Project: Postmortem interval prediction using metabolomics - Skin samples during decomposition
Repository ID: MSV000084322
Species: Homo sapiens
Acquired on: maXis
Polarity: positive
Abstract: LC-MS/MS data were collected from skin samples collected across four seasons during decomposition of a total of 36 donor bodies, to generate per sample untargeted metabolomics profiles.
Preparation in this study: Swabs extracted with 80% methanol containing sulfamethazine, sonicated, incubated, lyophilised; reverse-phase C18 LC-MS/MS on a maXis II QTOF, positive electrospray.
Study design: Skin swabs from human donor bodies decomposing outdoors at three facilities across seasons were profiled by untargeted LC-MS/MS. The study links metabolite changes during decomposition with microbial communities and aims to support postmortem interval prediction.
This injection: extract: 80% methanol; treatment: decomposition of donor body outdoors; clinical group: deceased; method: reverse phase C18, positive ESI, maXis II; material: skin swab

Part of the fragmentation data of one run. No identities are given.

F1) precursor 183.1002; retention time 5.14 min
#m/z;RA
123.0683;75
123.1081;82
126.0605;89
132.9344;109
159.9785;65
164.1209;58
183.0990;1000

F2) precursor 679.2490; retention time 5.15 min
#m/z;RA
173.0852;27
277.1122;29
287.1606;28
335.2038;27
336.0628;24
337.1040;612
337.2372;48
338.1075;119
365.1351;1000
366.1375;240
367.2043;40
677.3207;33
677.3877;25
677.4612;45

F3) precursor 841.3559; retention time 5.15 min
#m/z;RA
279.1775;61
311.1308;80
421.1841;60
541.2361;47
601.2553;84
661.2739;48
662.2461;44
721.2475;104
721.3214;131
722.2878;62
781.3159;155
781.3557;154
782.3393;91
841.3480;1000

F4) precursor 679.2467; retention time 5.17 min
#m/z;RA
337.0328;26
337.1053;427
337.2295;34
338.1017;104
363.1862;41
365.1340;1000
365.2341;25
366.0765;34
366.1407;247
367.1540;51
437.1920;53
438.2000;52
676.3997;25
677.3598;38

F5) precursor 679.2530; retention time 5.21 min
#m/z;RA
249.1037;32
311.1449;35
337.1022;612
338.0981;102
339.1011;36
363.1736;33
365.1339;1000
365.1972;44
366.1354;329
367.1469;62
437.1723;29
437.2095;37
677.3764;37
677.4573;56

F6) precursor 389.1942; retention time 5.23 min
#m/z;RA
111.0522;63
111.0795;70
113.1188;50
167.1040;57
207.0693;52
215.0740;50
273.1364;56
341.1304;89
364.1376;86
369.1791;52
369.2255;62
387.2254;57
387.2602;121
389.1888;1000

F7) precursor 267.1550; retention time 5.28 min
#m/z;RA
83.0878;45
95.0816;36
179.1732;31
179.8544;53
197.0303;30
204.9830;46
207.2134;42
215.0102;51
223.1169;44
225.0699;43
243.0331;44
249.1409;41
251.1436;82
267.1552;1000

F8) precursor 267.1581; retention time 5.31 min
#m/z;RA
127.0749;40
133.1051;44
168.0691;44
168.1097;40
181.1291;53
209.0976;83
209.1224;39
227.2005;40
231.2189;77
233.0805;35
249.1520;67
251.1573;40
265.1288;42
267.1547;1000

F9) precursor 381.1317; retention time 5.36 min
#m/z;RA
95.0889;87
107.0856;94
109.0690;97
131.0663;91
133.0420;101
149.0598;151
225.0566;99
249.1413;97
291.1888;136
347.2153;84
364.2523;116
365.2355;188
374.2264;106
379.1180;1000

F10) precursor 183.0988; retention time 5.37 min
#m/z;RA
81.0594;83
95.0499;74
123.0796;52
130.9546;48
159.9696;78
162.9986;83
165.0641;66
165.0884;185
183.0986;1000

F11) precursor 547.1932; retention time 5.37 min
#m/z;RA
163.0663;14
163.1153;15
233.0746;135
234.0826;17
259.0840;16
263.1122;19
336.9782;18
337.1039;1000
338.1084;250
339.1096;48
531.3387;15
544.3271;25
545.2600;19
545.3517;78

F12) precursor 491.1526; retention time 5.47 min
#m/z;RA
105.0338;254
149.0603;348
160.9875;95
215.0204;63
249.0414;65
267.0500;69
285.0635;102
334.0947;1000
335.0819;54
337.1095;53
371.0779;149
389.0888;57
475.1042;269
489.2792;56

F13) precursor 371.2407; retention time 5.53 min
#m/z;RA
97.0945;79
125.0906;66
126.0898;47
132.9848;45
149.0605;114
155.1015;53
190.0961;50
190.1162;40
203.1718;42
217.1496;42
297.1180;50
313.1815;50
369.2470;95
371.2408;1000

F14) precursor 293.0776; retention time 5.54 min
#m/z;RA
99.0788;795
134.0940;617
135.0757;458
149.0514;1000
150.0632;673
193.0896;486
197.1133;533
235.1115;748
237.1116;495
275.1850;477
276.2068;561
291.1083;663
291.1704;570
291.2012;598

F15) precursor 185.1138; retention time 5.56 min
#m/z;RA
99.0801;83
105.0260;57
113.0968;52
137.9421;75
141.1195;70
162.0049;57
167.1094;113
185.1155;1000

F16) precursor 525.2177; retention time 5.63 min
#m/z;RA
105.0247;60
133.0882;60
137.0466;58
253.1435;74
261.1049;194
293.2121;47
305.1033;236
337.0919;49
337.1077;52
365.1279;96
366.2008;52
409.1210;46
505.3363;52
525.2114;1000

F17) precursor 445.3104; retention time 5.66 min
#m/z;RA
132.1028;17
201.1374;13
228.1713;15
229.1620;13
233.0758;118
234.0852;15
243.1080;13
273.1556;21
321.2145;13
353.1737;13
429.3533;14
443.1997;13
443.3185;14
445.3138;1000

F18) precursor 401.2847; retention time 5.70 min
#m/z;RA
165.1797;8
176.0756;7
183.0935;8
223.0876;7
233.0870;8
234.1629;7
345.1428;23
346.1373;7
378.0660;7
399.0874;16
399.2052;7
399.2719;22
399.3138;12
401.2835;1000

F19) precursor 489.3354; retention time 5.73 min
#m/z;RA
99.0844;21
131.0693;22
233.0769;21
245.1718;25
261.0724;26
261.1041;71
297.2471;36
337.0529;25
387.3075;26
455.2771;22
487.2391;19
487.2876;23
487.3177;37
489.3401;1000

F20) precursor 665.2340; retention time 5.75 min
#m/z;RA
177.1002;17
183.1029;16
335.1247;25
335.2216;22
337.1044;839
338.1099;122
339.1153;31
351.1199;1000
352.1188;175
353.1189;23
353.1450;20
353.2328;21
663.3379;26
663.4313;163

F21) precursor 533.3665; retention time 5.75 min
#m/z;RA
113.0642;35
217.1970;43
229.0793;38
239.1296;35
249.1430;38
261.1103;47
269.0702;40
405.2227;41
492.0949;38
494.3237;36
513.2846;53
531.1647;36
531.3690;338
533.3718;1000

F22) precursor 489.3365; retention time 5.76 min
#m/z;RA
233.0582;77
233.1501;71
247.1431;65
261.1064;318
273.1333;110
274.1512;63
293.1896;68
334.0959;79
419.1754;91
471.2889;80
487.2715;94
487.3022;74
487.3758;64
489.3376;1000

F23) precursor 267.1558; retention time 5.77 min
#m/z;RA
97.1133;9
119.0795;30
125.1307;29
139.0808;43
145.1058;30
175.1523;46
193.0797;6
212.0809;29
214.9910;33
249.1403;40
251.2081;70
265.1230;23
265.1769;22
267.1547;1000

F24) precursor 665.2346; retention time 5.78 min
#m/z;RA
87.0474;56
219.1008;61
321.2141;54
337.1052;770
338.1038;162
349.2049;55
350.0663;54
350.2034;65
351.1189;1000
352.1212;182
365.1390;75
381.2406;55
663.3380;134
663.4269;612

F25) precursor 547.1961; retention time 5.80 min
#m/z;RA
144.1514;29
233.0813;134
234.0666;36
235.0961;27
247.1672;31
261.1105;287
262.1158;28
337.1019;1000
338.1081;249
339.1054;55
345.1765;29
431.2890;31
545.3220;92
545.3610;106

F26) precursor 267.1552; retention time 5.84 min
#m/z;RA
107.0816;41
112.1213;50
113.0606;47
151.0689;44
155.0327;41
185.1416;40
211.1092;49
215.0004;39
223.2087;44
238.2177;54
249.0898;98
249.1523;63
265.1408;64
267.1517;1000

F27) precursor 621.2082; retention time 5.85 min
#m/z;RA
295.1913;32
307.1596;35
307.1890;30
307.2222;44
308.1480;24
309.1700;28
337.1045;1000
337.2272;30
338.1051;210
339.1153;34
345.1793;28
433.2260;23
619.3521;44
619.3862;43

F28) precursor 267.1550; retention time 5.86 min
#m/z;RA
97.1041;36
135.0998;47
136.9375;41
149.1307;54
156.9821;33
178.0847;32
213.0408;39
225.1062;36
249.1448;78
249.2232;37
250.2255;46
251.2069;43
265.1216;36
267.1537;1000

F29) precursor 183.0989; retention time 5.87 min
#m/z;RA
113.9532;89
141.1075;187
151.9248;27
159.9656;47
183.1003;1000

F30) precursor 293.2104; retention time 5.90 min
#m/z;RA
112.1236;387
120.0939;320
131.0882;442
147.1154;326
151.1031;530
153.0424;342
154.0822;348
166.0842;293
183.1022;282
193.1483;359
207.1668;276
237.1251;298
277.2195;1000
291.2010;370

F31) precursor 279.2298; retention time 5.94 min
#m/z;RA
83.0847;144
109.1046;130
111.1184;165
122.0692;142
161.1368;135
165.1610;135
179.1483;130
191.1438;217
219.1458;140
223.1758;167
232.1603;146
237.1812;176
263.2002;142
279.2279;1000

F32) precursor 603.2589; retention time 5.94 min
#m/z;RA
259.0960;28
261.0125;12
261.1100;1000
262.0564;11
262.1134;94
263.1230;27
365.1362;835
366.1412;145
367.1383;29
601.3712;12
601.4052;13

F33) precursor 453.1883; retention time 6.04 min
#m/z;RA
105.0298;83
121.0649;48
195.1084;46
205.1390;41
223.0864;51
231.1651;44
293.2080;47
311.9700;48
312.1832;65
331.1472;157
356.2221;47
450.2554;42
451.2835;86
453.1820;1000

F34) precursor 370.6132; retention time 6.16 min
#m/z;RA
105.0325;1000
111.1133;134
163.0727;846
164.0725;432
165.1139;166
213.1139;181
241.0059;169
253.0138;285
309.1009;154
316.9730;186
346.2063;161
351.2562;179
353.2693;179
368.1390;194

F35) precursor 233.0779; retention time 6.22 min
#m/z;RA
109.1005;35
215.0268;39
233.0774;1000

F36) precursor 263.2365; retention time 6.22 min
#m/z;RA
85.0866;554
95.0888;761
109.1087;728
119.0790;685
123.1148;771
141.1357;565
165.0915;630
165.1219;598
175.1509;522
221.2327;511
245.1958;587
245.2230;1000
248.1253;695
261.0927;587

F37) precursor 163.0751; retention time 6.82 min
#m/z;RA
104.9999;141
105.0359;1000
109.0729;65

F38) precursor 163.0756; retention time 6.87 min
#m/z;RA
105.0343;1000
106.0397;157
163.0730;1000

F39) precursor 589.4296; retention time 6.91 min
#m/z;RA
159.1179;16
223.1637;13
277.1150;14
300.0871;19
309.0700;13
319.1371;12
337.0981;15
401.2362;12
487.2959;16
551.3246;13
586.4213;14
587.3657;21
587.4143;45
589.4251;1000

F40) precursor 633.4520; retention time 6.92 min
#m/z;RA
153.0923;18
167.0714;15
172.0719;14
291.0334;14
337.0919;13
347.2462;14
355.2728;15
361.2001;14
457.2957;13
630.1625;15
630.2249;21
631.3367;27
631.4283;57
633.4523;1000

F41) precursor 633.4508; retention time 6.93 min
#m/z;RA
262.1156;18
269.1459;30
279.2480;15
337.0399;14
337.0926;19
365.1332;15
397.2625;15
538.2420;16
573.3846;22
630.1764;16
630.2336;35
631.2415;31
631.4131;67
633.4547;1000

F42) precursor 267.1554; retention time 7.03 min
#m/z;RA
173.0993;77
183.0967;35
185.1385;37
191.0976;31
196.0628;30
249.0699;12
249.1404;99
249.2094;40
249.2404;30
250.1688;61
265.0873;37
267.1553;1000

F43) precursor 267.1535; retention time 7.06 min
#m/z;RA
99.0818;58
205.0850;67
249.1523;102
264.8741;34
267.1525;1000

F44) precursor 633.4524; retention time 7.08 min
#m/z;RA
211.1806;36
219.0778;28
337.0300;33
337.0974;60
338.0727;25
353.2464;28
395.2251;25
415.2440;42
597.6137;32
621.4053;28
630.3983;27
631.3738;31
631.4205;53
633.4554;1000

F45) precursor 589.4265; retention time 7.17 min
#m/z;RA
233.0834;30
261.1152;42
337.1051;95
365.1418;28
379.1133;34
411.3575;835
412.3531;141
413.3540;30
429.3843;40
430.3798;31
466.8723;32
587.2219;34
587.3137;33
589.4252;1000

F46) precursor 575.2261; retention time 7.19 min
#m/z;RA
233.0698;94
261.1090;462
262.1083;69
337.1017;1000
337.1898;45
338.1048;121
365.0503;72
365.1346;884
366.0991;46
366.1361;169
367.1450;41
573.2241;40
573.3741;62
573.3987;61

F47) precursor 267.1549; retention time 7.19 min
#m/z;RA
149.0625;38
223.1147;61
231.2141;32
249.1366;65
265.1381;31
267.1530;1000

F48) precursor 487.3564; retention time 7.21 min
#m/z;RA
105.0079;50
113.0155;44
227.1130;50
233.0788;72
235.9634;44
247.0701;53
249.1533;44
254.1378;42
261.1151;66
285.1990;43
329.2033;42
339.2611;49
485.3242;47
487.3603;1000

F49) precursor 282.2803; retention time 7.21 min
#m/z;RA
95.0825;158
97.1013;122
99.0685;116
112.1233;113
121.0969;124
141.1305;137
154.1708;118
156.1349;170
168.1867;139
169.1562;151
198.2264;111
247.2386;126
266.2647;153
282.2831;1000

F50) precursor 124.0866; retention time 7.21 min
#m/z;RA
123.0796;154
123.3466;140
124.0875;1000
124.4392;45

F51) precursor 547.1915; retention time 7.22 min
#m/z;RA
137.1329;30
144.0770;28
175.1477;36
233.0810;224
288.1221;35
337.0386;33
337.1034;1000
338.1035;149
341.1519;33
345.1827;28
481.3816;28
544.3283;30
545.3276;97
545.3994;341

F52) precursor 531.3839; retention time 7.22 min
#m/z;RA
90.0618;42
108.0913;44
116.0825;42
133.0806;60
170.1096;37
199.1220;37
199.1645;45
233.0443;41
262.1276;58
276.1686;36
325.1996;44
529.2616;76
529.3715;177
531.3837;1000

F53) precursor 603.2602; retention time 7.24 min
#m/z;RA
157.0906;56
259.0869;57
261.1096;475
303.1275;51
329.2668;55
337.1115;69
365.1335;1000
366.1234;217
366.1436;188
367.1478;111
391.2481;61
600.4215;84
601.2001;50
601.3959;60

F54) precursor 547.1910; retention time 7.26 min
#m/z;RA
163.0698;42
233.0571;89
233.0807;131
234.0716;80
245.1996;45
289.0484;35
289.1665;46
337.1044;771
338.0999;114
365.0885;38
365.1260;37
428.2709;40
542.9109;41
545.3984;1000

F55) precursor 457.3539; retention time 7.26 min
#m/z;RA
94.0458;89
99.1124;92
135.1152;124
177.1279;92
189.1104;128
228.1306;85
230.2005;103
267.1668;99
421.3720;169
422.3362;226
437.3268;133
439.3032;100
439.3539;398
455.3473;1000

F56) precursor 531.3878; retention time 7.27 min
#m/z;RA
99.1181;45
115.0696;105
120.0226;45
133.0748;68
157.1226;71
163.0615;48
234.1217;52
325.1957;42
400.2093;46
425.2527;44
485.3582;40
529.3167;128
529.3707;207
531.3824;1000

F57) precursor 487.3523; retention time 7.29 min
#m/z;RA
161.0921;298
203.0222;264
249.1506;388
251.1582;320
315.2639;292
329.1816;270
345.1329;326
348.2323;331
379.2478;326
402.2955;337
484.3833;275
485.3095;376
485.3403;1000
485.3818;500

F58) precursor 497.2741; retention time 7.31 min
#m/z;RA
177.1122;47
259.0957;58
261.1054;198
329.0516;64
365.1928;45
366.1949;123
385.1307;55
393.1956;95
441.2224;109
442.2264;45
494.3194;46
495.2008;50
495.2508;187
497.2673;1000

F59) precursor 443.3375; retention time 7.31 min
#m/z;RA
107.0825;53
159.1183;53
169.0457;53
187.1407;59
233.0767;183
235.1755;56
259.0424;82
272.2295;65
333.1271;49
333.1989;49
389.1739;56
425.3300;45
441.3203;107
443.3346;1000

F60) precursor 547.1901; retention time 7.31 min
#m/z;RA
87.0507;45
92.8681;28
233.0820;94
335.2035;38
337.1027;1000
338.1107;147
398.1650;28
402.2328;41
477.3717;28
490.3209;28
499.9401;28
527.3747;36
535.3096;39
545.3931;323
